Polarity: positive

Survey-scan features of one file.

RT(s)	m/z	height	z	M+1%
117	155.011	3.4e1	-	-
117	157.039	6.6e0	-	-
117	107.075	5.2e0	-	-
117	113.042	4.1e0	-	-
117	202.003	4.1e0	-	-
119	121.071	2.1e1	-	-
119	143.968	1.3e1	-	-
119	112.025	3.0e0	-	-
120	241.892	5.1e0	-	-
121	145.931	7.4e0	-	-
121	115.966	8.6e0	-	-
122	114.972	1.1e1	-	-
122	276.007	8.1e0	-	-
123	284.106	4.3e1	-	-
123	322.095	1.4e1	-	-
123	232.006	4.1e0	-	-
123	130.971	2.7e1	-	-
125	130.975	2.2e1	-	-
125	142.963	7.1e0	-	-
127	171.141	4.1e0	-	-
127	316.165	7.1e0	-	-
128	158.967	3.8e1	-	-
128	169.019	4.3e0	-	-
129	129.019	3.8e0	-	-
130	129.103	7.0e0	-	-
131	155.006	2.4e1	-	-
131	130.972	2.3e1	-	-
131	139.036	4.1e0	-	-
131	107.071	4.1e0	-	-
131	145.960	7.8e0	-	-
131	169.995	5.1e0	-	-
132	128.954	3.3e1	-	-
133	143.967	8.1e0	-	-
134	186.961	1.5e1	-	-
134	322.098	5.4e0	-	-
134	140.964	4.1e0	-	-
135	185.993	1.4e1	-	-
135	111.023	1.4e1	-	-
135	145.057	6.1e0	-	-
135	165.057	4.1e0	-	-
137	290.169	5.1e0	-	-
138	209.050	6.1e0	-	-
138	236.957	5.1e0	-	-
139	159.971	8.5e0	-	-
139	149.958	5.1e0	-	-
139	539.134	8.1e0	-	-
140	102.096	3.0e1	-	-
140	112.967	6.1e0	-	-
141	143.960	1.0e1	-	-
141	112.960	7.1e0	-	-
141	117.935	6.0e0	-	-
141	112.021	5.1e0	-	-
142	107.080	5.1e0	-	-
142	186.968	1.5e1	-	-
142	102.018	4.1e0	-	-
143	111.027	1.2e1	-	-
143	195.927	5.1e0	-	-
143	145.979	4.1e0	-	-
144	128.958	3.8e1	-	-
144	135.952	5.1e0	-	-
145	110.020	8.1e0	-	-
146	130.973	3.1e1	-	-
146	128.036	4.1e0	-	-
148	145.928	3.4e0	-	-
149	112.018	7.1e0	-	-
149	155.009	2.8e1	-	-
149	111.022	1.6e1	-	-
149	185.998	1.3e1	-	-
149	182.979	1.2e1	-	-
149	215.149	7.5e0	-	-
150	107.074	5.1e0	-	-
151	189.963	2.7e1	-	-
153	103.058	2.9e1	-	-
153	165.998	8.1e0	-	-
153	143.960	8.1e0	-	-
154	115.964	8.1e0	-	-
155	110.021	6.1e0	-	-
155	149.032	4.1e0	-	-
156	137.067	1.9e1	-	-
156	157.036	5.4e0	-	-
156	195.928	6.1e0	-	-
156	184.993	5.1e0	-	-
156	130.060	5.1e0	-	-
157	110.025	8.2e0	-	-
158	186.967	2.2e1	-	-
158	142.967	1.1e1	-	-
158	140.950	4.1e0	-	-
159	384.126	3.1e1	-	-
159	117.106	7.1e0	-	-
160	155.008	2.8e1	-	-
160	249.137	1.9e1	-	-
161	185.985	1.8e1	-	-
161	115.966	1.1e1	-	-
161	158.007	9.1e0	-	-
162	130.016	6.1e0	-	-
162	103.096	4.1e0	-	-
162	308.099	4.2e1	-	-
163	308.107	3.9e1	-	-
163	169.981	6.1e0	-	-
164	290.185	7.1e0	-	-
